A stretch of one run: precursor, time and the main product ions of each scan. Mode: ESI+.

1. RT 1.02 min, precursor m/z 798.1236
160.076(100%)
177.103(15%)
161.078(14%)
622.030(9%)
132.077(6%)
178.108(6%)
623.052(6%)
153.040(4%)
416.942(4%)
177.082(3%)

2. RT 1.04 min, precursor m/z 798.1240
160.075(100%)
177.103(20%)
161.079(15%)
160.046(10%)
622.036(9%)
132.081(4%)
161.047(3%)
373.022(3%)
177.062(3%)
369.039(3%)
750.062(3%)
162.081(2%)

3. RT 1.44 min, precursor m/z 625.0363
622.034(100%)
623.037(28%)
540.011(15%)
477.994(8%)
558.020(6%)
475.995(5%)
393.974(4%)
455.988(3%)
541.012(3%)
415.971(2%)
478.987(2%)
269.938(2%)
289.947(2%)
331.953(2%)
559.020(2%)
557.958(2%)
413.983(2%)
457.994(2%)

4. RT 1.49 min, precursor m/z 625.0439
622.032(100%)
623.036(30%)
540.007(17%)
477.988(8%)
558.021(6%)
393.977(5%)
541.010(4%)
413.978(3%)
333.950(3%)
331.955(2%)
456.010(2%)
479.004(2%)
455.982(2%)
351.971(2%)
476.007(2%)
415.963(2%)
559.014(2%)
457.999(2%)

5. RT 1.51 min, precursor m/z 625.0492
622.028(100%)
623.031(26%)
540.004(13%)
477.987(6%)
558.014(6%)
455.986(4%)
475.995(4%)
541.007(4%)
413.971(2%)
331.951(2%)
393.973(2%)
478.986(2%)
457.984(1%)
333.949(1%)
289.940(1%)
415.973(1%)
373.964(1%)
351.963(1%)

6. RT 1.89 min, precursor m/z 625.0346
622.039(100%)
623.042(29%)
540.013(14%)
558.026(6%)
477.996(6%)
393.981(3%)
541.019(3%)
456.001(3%)
476.002(3%)
413.985(3%)
539.957(3%)
415.981(2%)
331.958(2%)
351.964(2%)
478.996(2%)
287.951(1%)
457.983(1%)
333.939(1%)

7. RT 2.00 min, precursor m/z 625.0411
622.031(100%)
623.035(30%)
540.004(16%)
477.992(7%)
558.015(6%)
475.996(4%)
455.986(3%)
393.971(3%)
541.012(3%)
413.974(2%)
415.972(2%)
351.960(2%)
289.945(1%)
457.983(1%)
331.953(1%)
621.887(1%)
395.969(1%)
332.941(1%)

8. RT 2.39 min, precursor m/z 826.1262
622.028(100%)
188.069(45%)
205.098(23%)
623.039(12%)
204.074(6%)
624.037(5%)
205.065(4%)
206.093(4%)
207.072(4%)
192.064(4%)
189.076(3%)

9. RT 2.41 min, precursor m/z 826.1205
622.026(100%)
188.070(66%)
205.095(24%)
189.072(10%)
623.027(10%)
146.059(3%)
624.036(3%)
621.883(3%)
558.419(2%)
645.500(2%)
690.051(2%)

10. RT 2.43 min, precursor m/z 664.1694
437.151(100%)
566.194(91%)
293.100(28%)
567.197(25%)
664.170(23%)
535.132(17%)
177.033(16%)
438.158(14%)
231.042(12%)
568.190(12%)
439.147(11%)
259.114(11%)
548.180(10%)
491.169(9%)
566.110(8%)
359.107(7%)
261.124(7%)
288.063(6%)

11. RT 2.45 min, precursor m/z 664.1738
437.156(100%)
566.198(68%)
293.097(39%)
177.032(23%)
231.042(22%)
438.156(22%)
567.190(18%)
664.183(17%)
568.209(15%)
259.109(15%)
439.159(14%)
261.127(14%)
254.063(12%)
437.079(12%)
325.097(11%)
159.058(10%)
294.104(10%)
535.136(9%)

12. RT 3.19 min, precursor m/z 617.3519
253.164(100%)
399.238(40%)
225.099(23%)
540.009(23%)
225.124(21%)
555.369(17%)
358.204(17%)
243.135(17%)
197.128(16%)
371.244(14%)
233.122(13%)
400.226(13%)
494.007(13%)
211.159(12%)
125.068(11%)
498.291(11%)
268.086(11%)
455.951(11%)

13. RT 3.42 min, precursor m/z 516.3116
417.238(100%)
175.118(55%)
257.155(55%)
516.307(52%)
86.097(50%)
225.123(39%)
271.173(28%)
253.163(22%)
112.085(21%)
173.124(20%)
197.127(19%)
156.111(18%)
418.182(12%)
417.180(11%)
183.103(11%)
214.156(11%)
209.143(10%)
243.127(10%)

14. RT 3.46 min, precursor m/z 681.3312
344.177(100%)
251.100(28%)
279.095(28%)
136.075(27%)
345.182(20%)
211.144(18%)
247.126(18%)
226.153(17%)
183.145(14%)
622.038(12%)
622.006(12%)
233.087(7%)
558.266(7%)
280.083(7%)
681.338(7%)
542.286(7%)
279.055(6%)
612.337(6%)

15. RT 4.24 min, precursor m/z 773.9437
480.272(100%)
481.275(31%)
498.280(23%)
462.260(23%)
516.290(9%)
482.275(9%)
499.284(9%)
463.264(8%)
517.298(4%)
355.261(3%)
126.023(3%)
337.249(2%)
500.276(2%)
483.274(2%)
464.263(2%)
450.260(1%)
518.293(1%)

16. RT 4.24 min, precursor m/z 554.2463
536.220(100%)
518.218(35%)
536.163(31%)
126.021(30%)
355.248(22%)
537.215(18%)
519.215(17%)
337.245(17%)
520.285(14%)
269.075(13%)
337.105(13%)
462.261(13%)
405.251(12%)
135.113(11%)
151.111(11%)
166.083(11%)
237.135(11%)
463.264(10%)

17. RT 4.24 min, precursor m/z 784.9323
480.279(100%)
538.283(50%)
481.280(33%)
539.277(18%)
498.292(16%)
462.270(16%)
516.302(14%)
538.226(11%)
480.345(11%)
482.288(8%)
499.291(7%)
480.142(6%)
480.178(6%)
540.296(6%)
498.212(6%)
481.212(5%)
481.360(5%)
517.318(5%)

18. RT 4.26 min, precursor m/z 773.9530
480.259(100%)
480.296(62%)
481.267(32%)
462.250(25%)
498.270(22%)
480.355(17%)
498.308(17%)
482.256(10%)
499.271(8%)
463.255(8%)
516.289(7%)
126.019(5%)
480.161(5%)
500.271(4%)
481.208(4%)
355.252(3%)
337.240(3%)
482.359(3%)

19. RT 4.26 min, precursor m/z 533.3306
126.021(100%)
337.261(65%)
462.282(55%)
480.297(40%)
319.249(28%)
355.276(23%)
208.079(18%)
159.121(18%)
241.164(18%)
355.235(18%)
173.142(17%)
518.226(17%)
147.110(16%)
162.140(16%)
175.113(16%)
159.100(16%)
463.275(15%)
175.156(15%)

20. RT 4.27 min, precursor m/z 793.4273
480.273(100%)
126.023(30%)
462.276(30%)
538.285(28%)
481.277(28%)
538.225(16%)
498.277(16%)
462.200(13%)
481.219(12%)
539.290(12%)
480.173(11%)
520.263(10%)
338.254(10%)
538.342(9%)
355.172(7%)
463.294(7%)
355.252(7%)
337.206(6%)

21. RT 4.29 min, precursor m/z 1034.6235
480.287(100%)
481.291(44%)
498.296(28%)
462.277(27%)
480.213(25%)
482.282(15%)
499.298(10%)
516.310(10%)
126.019(9%)
463.279(7%)
1031.629(6%)
500.304(6%)
463.228(4%)
319.241(4%)
498.192(4%)
516.240(4%)
337.271(4%)
496.284(4%)

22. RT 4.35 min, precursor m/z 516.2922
126.021(100%)
337.245(37%)
462.259(20%)
208.059(19%)
353.242(18%)
159.113(17%)
227.140(16%)
213.160(15%)
161.131(15%)
177.128(13%)
199.144(12%)
319.237(12%)
147.113(12%)
135.114(10%)
355.260(10%)
201.166(10%)
175.148(9%)
211.144(9%)

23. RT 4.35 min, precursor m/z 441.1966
177.052(100%)
145.027(41%)
178.056(10%)
117.033(6%)
149.059(4%)
146.033(3%)
265.148(3%)
248.132(2%)
150.065(2%)
186.056(1%)

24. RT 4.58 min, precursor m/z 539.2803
148.005(100%)
413.277(44%)
484.257(33%)
502.268(28%)
395.272(21%)
503.281(15%)
485.259(13%)
520.272(13%)
414.295(11%)
337.230(10%)
484.177(10%)
377.265(10%)
395.227(9%)
337.288(9%)
414.256(9%)
360.231(8%)
359.230(8%)
413.218(8%)

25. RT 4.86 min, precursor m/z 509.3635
266.161(100%)
267.159(19%)
267.184(14%)
266.106(13%)
282.055(4%)
322.111(4%)
97.109(3%)
127.091(3%)
197.106(3%)
229.199(3%)
135.084(3%)
302.210(3%)
344.154(3%)
217.115(3%)

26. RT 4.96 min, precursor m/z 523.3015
147.999(100%)
486.262(24%)
487.234(15%)
486.201(13%)
487.274(10%)
148.027(9%)
331.081(7%)
170.045(6%)
175.067(6%)
337.109(6%)
361.222(5%)
146.112(5%)
205.166(5%)
149.992(5%)
209.100(5%)
147.110(5%)
207.118(5%)
84.075(5%)

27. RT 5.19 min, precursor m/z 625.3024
622.031(100%)
623.033(39%)
540.007(16%)
621.901(15%)
477.992(10%)
622.918(8%)
413.976(7%)
393.970(6%)
455.984(5%)
233.060(5%)
331.948(4%)
558.022(4%)
541.010(4%)
558.055(4%)
393.904(3%)
318.217(3%)
415.972(3%)
539.906(3%)

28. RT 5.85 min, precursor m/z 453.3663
210.184(100%)
211.187(15%)
227.213(14%)
163.151(7%)
418.323(4%)
212.186(4%)
181.158(4%)
209.205(4%)
182.190(4%)
228.211(3%)
245.172(3%)
451.328(2%)
100.079(2%)
193.160(2%)
302.980(2%)
133.109(2%)
390.330(2%)
400.316(2%)

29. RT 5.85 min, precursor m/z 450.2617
210.184(100%)
227.212(20%)
181.153(12%)
163.147(8%)
105.068(6%)
135.116(6%)
121.100(6%)
227.169(5%)
175.152(5%)
209.193(5%)
149.087(5%)
149.114(4%)
436.348(4%)
245.174(4%)
122.103(4%)

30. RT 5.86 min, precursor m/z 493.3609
250.176(100%)
266.170(45%)
184.074(32%)
251.181(18%)
267.174(10%)
222.039(6%)
186.082(6%)
166.068(5%)
86.093(5%)
175.129(5%)
169.117(5%)
201.082(5%)
399.255(5%)

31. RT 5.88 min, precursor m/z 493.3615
184.074(100%)
250.180(44%)
251.178(20%)
266.178(14%)
125.001(7%)
185.078(5%)
207.121(5%)
138.137(5%)

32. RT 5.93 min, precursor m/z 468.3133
184.068(100%)
125.000(14%)
86.097(11%)
185.067(6%)
184.015(4%)
285.232(4%)
104.107(4%)
186.079(2%)
324.810(2%)
110.067(2%)
95.081(2%)
233.147(2%)
299.116(2%)

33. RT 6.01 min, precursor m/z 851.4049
437.198(100%)
438.205(25%)
437.108(12%)
439.204(5%)
119.084(5%)
135.077(3%)
438.073(3%)
416.252(2%)
438.117(2%)
426.282(2%)
281.143(2%)
343.211(2%)
438.038(2%)
357.209(2%)
228.082(2%)
456.217(1%)
285.250(1%)
285.229(1%)

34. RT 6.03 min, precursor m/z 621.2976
361.281(100%)
540.011(44%)
362.266(32%)
361.217(28%)
539.924(20%)
269.233(19%)
362.308(16%)
363.252(16%)
203.165(15%)
272.001(15%)
619.219(15%)
170.095(14%)
619.328(14%)
203.189(13%)
224.880(13%)
270.199(13%)
335.112(13%)
143.095(12%)

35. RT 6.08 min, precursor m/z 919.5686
468.303(100%)
469.308(23%)
184.071(11%)
104.108(10%)
470.311(4%)
450.294(3%)
104.089(1%)
450.333(1%)
490.287(1%)

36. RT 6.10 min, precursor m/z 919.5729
468.308(100%)
468.251(25%)
469.311(22%)
104.107(20%)
468.219(14%)
184.073(13%)
468.169(6%)
470.310(5%)
450.304(4%)
105.112(3%)
311.248(3%)
450.256(3%)
490.289(2%)
451.301(2%)
468.111(2%)
490.350(2%)
256.082(2%)
468.725(2%)

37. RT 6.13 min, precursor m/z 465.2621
184.073(100%)
104.108(30%)
184.036(13%)
125.000(11%)
98.984(5%)
86.097(4%)
181.030(4%)
285.206(3%)
285.243(3%)
185.079(3%)
211.201(3%)
196.162(2%)
155.013(2%)
258.112(2%)
149.026(2%)
212.144(2%)
81.065(2%)
286.143(1%)

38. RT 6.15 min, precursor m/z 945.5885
184.082(100%)
494.342(96%)
495.350(31%)
494.270(27%)
494.190(9%)
495.254(9%)
494.158(8%)
496.348(6%)
185.074(5%)
496.289(4%)
496.250(4%)
495.148(3%)
516.329(3%)
496.076(2%)
185.052(2%)
516.248(2%)
517.319(2%)
104.095(2%)

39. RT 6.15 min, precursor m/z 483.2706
311.252(100%)
98.984(23%)
312.261(20%)
173.021(13%)
155.018(11%)
184.073(11%)
97.062(10%)
121.105(8%)
229.061(7%)
186.072(6%)
299.253(6%)
109.098(6%)
111.082(6%)
311.138(5%)
453.153(5%)
226.218(5%)
308.976(5%)
95.089(5%)

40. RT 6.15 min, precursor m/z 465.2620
184.071(100%)
104.105(33%)
86.094(13%)
124.998(12%)
244.944(5%)
311.124(4%)
98.982(3%)
136.997(3%)
199.031(3%)
222.002(3%)
181.022(3%)
326.188(3%)
221.041(3%)
228.994(3%)
451.316(3%)

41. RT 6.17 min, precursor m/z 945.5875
184.072(100%)
494.321(98%)
495.325(22%)
185.075(8%)
496.328(4%)
496.247(3%)
476.304(2%)
474.264(2%)
104.111(2%)
186.078(2%)
497.237(1%)
452.273(1%)
311.260(1%)
516.307(1%)

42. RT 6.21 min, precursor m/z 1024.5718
452.268(100%)
311.255(26%)
434.260(19%)
453.274(17%)
494.317(11%)
280.258(6%)
516.309(5%)
184.070(5%)
454.276(5%)
311.197(5%)
434.213(4%)
312.268(4%)
216.064(4%)
495.322(4%)
104.108(3%)
435.272(3%)
495.281(3%)
391.214(2%)

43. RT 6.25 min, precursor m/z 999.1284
494.322(100%)
987.627(42%)
495.321(41%)
516.300(34%)
988.628(24%)
517.289(12%)
494.266(11%)
989.632(10%)
104.108(7%)
184.068(6%)
496.336(5%)
597.392(5%)
452.274(5%)
518.320(5%)
989.558(4%)
452.212(4%)
997.583(4%)
506.330(4%)

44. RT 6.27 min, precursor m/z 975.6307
494.316(100%)
184.071(87%)
482.317(61%)
495.318(32%)
975.619(20%)
483.322(15%)
104.106(11%)
516.298(10%)
496.318(6%)
476.304(4%)
484.319(3%)
185.076(3%)
494.221(3%)
517.293(2%)
585.407(2%)
477.315(2%)
508.326(2%)
198.083(2%)

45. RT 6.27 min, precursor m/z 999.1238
494.319(100%)
516.304(38%)
495.327(27%)
494.265(24%)
987.620(23%)
517.306(18%)
988.633(16%)
516.193(11%)
104.104(10%)
496.336(10%)
495.271(8%)
495.401(8%)
988.689(8%)
987.715(8%)
597.233(7%)
504.314(7%)
988.837(6%)
504.269(6%)

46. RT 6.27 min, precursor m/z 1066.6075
494.328(100%)
495.337(35%)
494.263(12%)
104.097(10%)
516.300(7%)
495.264(5%)
494.424(5%)
517.329(4%)
497.345(3%)
184.082(3%)
496.361(3%)
494.187(2%)
105.083(2%)
184.029(2%)
496.329(2%)
476.326(2%)
493.032(2%)

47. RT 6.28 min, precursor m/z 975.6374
494.342(100%)
184.082(59%)
482.337(49%)
482.369(35%)
495.346(26%)
184.043(25%)
483.342(17%)
516.305(16%)
184.110(14%)
104.091(13%)
496.357(11%)
495.254(11%)
184.010(10%)
482.413(9%)
517.336(8%)
495.412(8%)
185.054(6%)
185.098(6%)

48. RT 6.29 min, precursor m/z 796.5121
516.294(100%)
457.220(49%)
104.105(48%)
517.299(19%)
458.227(10%)
184.070(8%)
518.306(6%)
494.314(4%)
457.114(3%)
458.177(3%)
459.232(3%)
146.975(2%)
322.993(2%)
325.165(2%)
495.322(2%)
517.191(2%)
86.089(2%)
258.108(2%)

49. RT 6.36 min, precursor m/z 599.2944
339.286(100%)
340.296(36%)
155.008(30%)
98.985(17%)
261.040(10%)
265.246(8%)
173.017(8%)
111.115(7%)
247.233(6%)
283.993(6%)
95.085(5%)
317.059(5%)
109.100(5%)
339.227(5%)
136.059(5%)
337.289(5%)
540.015(4%)
135.114(4%)

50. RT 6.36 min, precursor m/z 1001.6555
184.071(100%)
520.333(87%)
482.316(83%)
504.304(29%)
1001.649(28%)
521.333(24%)
483.325(16%)
104.107(15%)
522.340(9%)
505.304(6%)
185.072(6%)
445.229(5%)
484.330(4%)
526.292(4%)
542.305(4%)
516.302(3%)
494.319(3%)
521.279(3%)

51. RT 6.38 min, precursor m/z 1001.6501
184.072(100%)
520.335(61%)
482.321(50%)
521.337(23%)
504.307(19%)
483.322(16%)
526.288(14%)
104.106(13%)
478.292(8%)
522.343(7%)
502.283(6%)
505.309(5%)
516.305(5%)
361.264(5%)
527.285(4%)
445.241(4%)
522.261(4%)
503.300(4%)

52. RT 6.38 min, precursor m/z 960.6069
482.321(100%)
483.325(24%)
184.073(11%)
104.107(5%)
484.329(4%)
464.305(4%)
480.343(2%)
480.299(1%)
478.293(1%)
479.292(1%)

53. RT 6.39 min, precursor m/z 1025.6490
184.074(100%)
544.341(61%)
482.325(56%)
504.310(28%)
545.336(22%)
104.107(20%)
520.345(15%)
483.326(13%)
185.078(11%)
542.322(10%)
385.277(8%)
521.342(7%)
526.290(6%)
445.231(6%)
502.290(5%)
527.305(5%)
483.238(5%)
546.351(5%)

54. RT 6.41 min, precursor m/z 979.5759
482.324(100%)
478.291(36%)
504.299(30%)
483.328(26%)
502.288(23%)
479.294(18%)
184.074(14%)
337.266(13%)
104.108(13%)
480.292(7%)
500.261(7%)
460.281(7%)
503.294(7%)
494.323(6%)
505.311(6%)
361.287(4%)
484.326(4%)
520.332(4%)

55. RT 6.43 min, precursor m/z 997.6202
520.340(100%)
521.336(24%)
482.320(23%)
313.273(15%)
498.273(12%)
502.288(12%)
184.072(12%)
500.279(10%)
542.317(10%)
104.107(10%)
520.268(9%)
494.313(8%)
260.050(8%)
484.288(7%)
106.052(7%)
499.285(6%)
522.340(6%)
478.321(5%)

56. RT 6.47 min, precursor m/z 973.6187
520.341(100%)
521.343(31%)
184.072(10%)
104.108(9%)
522.341(6%)
313.273(5%)
502.332(2%)
543.312(1%)

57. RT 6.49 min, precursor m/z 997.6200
520.335(100%)
544.339(92%)
542.318(71%)
545.339(38%)
543.326(28%)
184.079(23%)
521.341(22%)
104.106(12%)
454.294(10%)
547.346(10%)
546.346(10%)
522.324(9%)
508.341(7%)
483.239(7%)
476.274(7%)
86.087(7%)
544.256(5%)
480.356(5%)

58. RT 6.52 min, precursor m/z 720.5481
250.176(100%)
266.169(26%)
251.185(14%)
184.071(7%)
477.354(7%)
267.172(6%)
314.254(4%)
313.278(4%)
523.292(4%)
129.104(4%)
251.155(3%)
350.139(3%)
570.323(3%)
200.056(3%)

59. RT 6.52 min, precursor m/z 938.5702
313.271(100%)
454.290(56%)
455.294(18%)
436.279(14%)
314.276(12%)
454.241(8%)
437.278(7%)
476.271(5%)
393.245(4%)
142.028(4%)
484.336(4%)
456.297(3%)
642.205(3%)
315.275(3%)
198.045(3%)
331.158(3%)
217.046(3%)
466.325(3%)

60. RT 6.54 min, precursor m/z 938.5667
454.289(100%)
313.272(68%)
455.295(25%)
436.278(20%)
314.275(15%)
437.282(9%)
393.238(8%)
456.298(7%)
454.219(4%)
394.238(4%)
476.280(4%)
477.280(4%)
198.054(3%)
518.310(3%)
216.058(3%)
282.276(2%)
438.287(2%)
484.298(2%)

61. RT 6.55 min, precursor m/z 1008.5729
339.287(100%)
524.292(97%)
184.071(37%)
506.283(35%)
419.255(29%)
340.290(28%)
520.333(26%)
496.339(22%)
525.304(19%)
508.336(17%)
260.053(17%)
106.050(17%)
497.334(15%)
420.247(12%)
525.273(12%)
521.336(12%)
526.299(10%)
155.007(9%)

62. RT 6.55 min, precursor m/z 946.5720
184.073(100%)
496.338(78%)
497.340(15%)
462.298(11%)
185.078(4%)
463.301(4%)
496.259(3%)
494.326(2%)
478.328(2%)
313.266(2%)
308.293(2%)
444.286(2%)
290.286(2%)
454.283(1%)
498.353(1%)

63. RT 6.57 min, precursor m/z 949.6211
496.336(100%)
184.072(74%)
497.339(26%)
498.342(4%)
185.075(4%)
478.329(2%)
462.294(1%)

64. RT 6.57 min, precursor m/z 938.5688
454.289(100%)
313.271(72%)
436.278(24%)
455.294(23%)
314.275(18%)
476.272(9%)
437.282(7%)
184.071(7%)
393.240(7%)
216.060(7%)
456.296(6%)
496.332(5%)
282.275(4%)
198.054(3%)
394.241(3%)
477.273(2%)
339.285(2%)
518.312(2%)

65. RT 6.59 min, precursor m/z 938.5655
454.289(100%)
313.271(72%)
436.278(37%)
455.294(28%)
314.274(19%)
184.072(14%)
476.277(12%)
393.238(10%)
437.283(8%)
496.336(7%)
216.062(7%)
198.049(6%)
477.283(4%)
518.314(4%)
339.286(3%)
282.274(3%)
315.274(3%)
456.300(2%)

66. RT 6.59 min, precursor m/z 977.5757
454.291(100%)
184.073(82%)
496.336(64%)
313.272(41%)
455.292(25%)
436.282(20%)
497.341(10%)
314.278(9%)
520.334(7%)
437.287(6%)
339.289(6%)
518.319(5%)
524.300(5%)
521.338(4%)
454.222(4%)
519.319(4%)
185.076(4%)
393.234(4%)

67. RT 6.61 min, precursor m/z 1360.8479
454.287(100%)
455.292(21%)
907.557(12%)
908.580(9%)
313.265(4%)
436.286(4%)
456.319(4%)
476.269(2%)
909.570(2%)
518.294(2%)
497.337(2%)
455.225(2%)
477.260(2%)
903.597(2%)
505.305(2%)
979.606(2%)
910.585(1%)

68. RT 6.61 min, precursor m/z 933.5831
339.296(100%)
454.295(45%)
313.281(24%)
480.316(18%)
340.312(17%)
454.361(13%)
480.374(12%)
454.211(11%)
339.205(10%)
436.292(10%)
340.263(9%)
476.287(9%)
476.262(8%)
455.300(8%)
314.284(7%)
481.328(7%)
480.229(6%)
454.172(6%)

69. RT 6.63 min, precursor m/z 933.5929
339.285(100%)
454.282(30%)
313.267(20%)
480.299(19%)
340.286(18%)
481.308(15%)
455.289(8%)
481.269(7%)
314.267(7%)
436.274(7%)
454.197(6%)
341.293(6%)
340.214(4%)
480.213(4%)
476.264(4%)
478.298(3%)
216.059(3%)
455.334(3%)

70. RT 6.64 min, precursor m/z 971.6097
496.393(100%)
496.339(64%)
497.392(20%)
184.091(12%)
518.385(12%)
518.315(11%)
496.194(11%)
184.046(6%)
104.083(6%)
184.067(5%)
104.107(5%)
496.155(4%)
496.527(4%)
496.482(4%)
519.368(4%)
495.889(3%)
478.317(3%)
478.352(2%)

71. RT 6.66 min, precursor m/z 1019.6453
496.336(100%)
497.338(26%)
104.105(20%)
518.311(12%)
184.069(12%)
519.318(11%)
520.332(9%)
1015.658(6%)
498.345(6%)
1016.662(4%)
522.364(4%)
105.111(3%)
510.354(3%)
653.344(2%)
991.646(2%)
521.333(2%)
185.076(2%)
499.330(2%)

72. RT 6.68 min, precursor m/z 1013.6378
518.320(100%)
104.106(31%)
519.321(27%)
1013.651(20%)
496.337(15%)
459.245(7%)
520.324(5%)
184.072(4%)
522.345(4%)
510.357(3%)
497.340(3%)
460.242(3%)
599.439(2%)
105.111(2%)
523.339(2%)
991.690(1%)

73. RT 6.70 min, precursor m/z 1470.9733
991.665(100%)
992.684(59%)
991.558(46%)
993.665(17%)
991.416(15%)
993.600(9%)
992.499(9%)
992.448(8%)
993.428(7%)
992.394(6%)
993.744(6%)
496.343(6%)
994.582(3%)
496.269(3%)
994.754(3%)
994.680(3%)
993.509(3%)
497.344(2%)

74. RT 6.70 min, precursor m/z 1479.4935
991.710(100%)
992.713(47%)
991.517(37%)
991.844(37%)
992.520(29%)
993.716(28%)
992.792(27%)
991.406(25%)
992.843(20%)
496.338(18%)
991.330(17%)
993.528(15%)
992.412(14%)
496.306(14%)
497.331(13%)
994.731(11%)
992.914(10%)
496.409(9%)

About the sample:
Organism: Mus musculus
Mass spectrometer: maXis
Background: antibiotic treated (ampicillin, vancomycin, neomycin, metronidazole)
Method: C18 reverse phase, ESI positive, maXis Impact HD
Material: colon
Treatment: gavage of phenylalanocholic, leucocholic and tyrosocholic acid mix
Extract: methanol-water (7:3)
Health: healthy
Data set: Antibiotic Mice All Tissue
